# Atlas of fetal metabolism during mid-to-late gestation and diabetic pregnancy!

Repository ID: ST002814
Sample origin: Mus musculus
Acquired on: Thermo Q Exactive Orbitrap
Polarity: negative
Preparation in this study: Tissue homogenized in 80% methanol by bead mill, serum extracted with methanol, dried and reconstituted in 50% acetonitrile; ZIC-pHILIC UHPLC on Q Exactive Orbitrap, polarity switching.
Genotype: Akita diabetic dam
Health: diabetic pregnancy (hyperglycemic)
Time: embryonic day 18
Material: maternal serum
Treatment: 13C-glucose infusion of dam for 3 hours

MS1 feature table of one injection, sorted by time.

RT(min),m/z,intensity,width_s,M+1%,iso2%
1.82,185.1166,4.4e5,22,-,-
1.82,349.2362,4.1e5,19,-,-
1.82,113.0590,4.1e5,22,-,-
1.82,323.2323,4.1e5,17,-,-
1.82,184.1326,3.9e5,17,-,-
1.82,299.2210,3.9e5,14,-,-
1.82,210.1483,3.3e5,19,-,-
1.82,91.2425,3.2e5,25,-,-
1.82,476.2760,3.2e5,22,-,-
1.82,227.1274,3.1e5,19,-,-
1.82,198.1119,3.0e5,17,-,-
1.82,150.9466,2.5e5,14,-,-
1.82,309.2054,2.5e5,14,-,-
1.82,273.1332,2.4e5,22,-,-
1.82,435.2490,2.2e5,19,-,-
1.82,433.2331,2.2e5,11,-,-
1.82,299.1851,1.4e5,14,-,-
1.86,433.1484,6.1e5,17,26,-
1.86,99.0434,5.7e5,17,-,-
1.86,242.1747,3.8e5,11,-,-
1.86,512.2655,2.8e5,19,-,-
1.86,217.0161,2.7e5,14,-,-
1.86,847.4877,2.7e5,11,-,-
1.86,225.1117,2.5e5,19,-,-
1.86,725.4631,2.4e5,17,-,-
1.86,554.3059,2.4e5,19,-,-
1.86,241.1433,2.1e5,22,-,-
1.86,198.1484,1.8e5,17,-,-
1.86,139.0747,1.8e5,11,-,-
1.86,831.4935,1.8e5,14,-,-
1.86,241.1067,1.6e5,17,-,-
1.86,182.9877,1.5e5,80,-,-
1.91,391.2834,5.7e5,14,-,-
1.91,331.1898,5.0e5,14,-,-
1.91,156.0258,4.6e5,8,-,-
1.91,344.2425,3.5e5,17,-,-
1.91,229.1432,2.9e5,14,-,-
1.91,445.1117,2.6e5,11,-,-
1.91,173.1166,2.3e5,17,-,-
1.91,183.1009,2.1e5,19,-,-
1.91,407.2056,1.7e5,14,-,-
1.96,283.1904,6.1e5,11,-,-
1.96,171.1009,5.0e5,17,-,-
1.96,311.0757,4.3e5,14,-,-
1.96,145.1216,4.0e5,14,-,-
1.96,391.2104,3.1e5,11,-,-
1.96,211.0959,2.7e5,19,-,-
1.96,175.0959,2.3e5,11,-,-
1.96,184.0962,2.0e5,11,-,-
1.96,293.1753,1.9e5,22,-,-
1.96,201.1116,1.9e5,35,-,-
1.96,188.1275,1.7e5,17,-,-
1.96,285.1327,1.4e5,17,-,-
1.96,154.0855,1.3e5,20,-,-
2.00,242.1385,5.4e5,11,-,-
2.00,202.1068,5.3e5,8,-,-
2.00,127.0747,5.0e5,11,-,-
2.00,157.0852,5.0e5,11,-,-
2.00,267.1590,4.9e5,8,-,-
2.00,378.2394,4.7e5,11,-,-
2.00,207.0104,4.2e5,8,-,-
2.00,267.1226,2.8e5,11,-,-
2.00,187.0960,2.6e5,14,-,-
2.00,185.0803,2.5e5,19,-,-
2.00,205.1067,2.0e5,11,-,-
2.00,213.0755,1.5e5,8,-,-
2.05,216.1226,3.5e5,50,-,-
2.05,215.0003,2.0e5,14,-,-
2.05,183.0278,1.2e5,14,-,-
2.09,165.0540,2.4e5,35,-,-
2.09,144.0437,1.1e5,33,-,-
2.09,202.0276,5.5e4,21,-,-
2.14,203.0004,2.3e5,15,-,-
2.14,137.0226,1.9e5,21,-,-
2.14,171.0104,1.5e5,23,-,-
2.14,173.0511,1.4e5,27,-,-
2.14,144.1012,9.6e4,23,-,-
2.19,249.0867,3.3e5,51,16,-
2.19,353.0083,3.2e5,15,-,-
2.19,93.0326,2.5e5,21,-,-
2.19,173.9891,2.1e5,15,-,-
2.19,156.0649,1.8e5,51,-,-
2.19,103.0747,1.8e5,27,-,-
2.24,91.0204,5.0e5,24,-,-
2.24,190.0527,3.7e5,51,-,-
2.24,173.0129,1.9e5,21,-,-
2.24,206.0208,1.7e5,24,-,-
2.24,182.9539,9.6e4,30,-,-
2.24,173.0045,6.7e4,18,-,-
2.24,535.1981,5.6e4,15,-,-
2.24,384.0774,5.2e4,21,-,-
2.29,173.0160,1.4e5,18,-,-
2.29,172.9664,1.2e5,21,-,-
2.29,171.1122,1.0e5,30,-,-
2.29,217.1067,3.7e4,45,-,-
2.34,206.1382,1.7e5,45,-,-
2.34,200.0371,1.2e5,42,-,-
2.34,240.0323,5.1e4,12,-,-
2.34,149.0480,4.5e4,18,-,-
2.34,203.1273,3.7e4,30,-,-
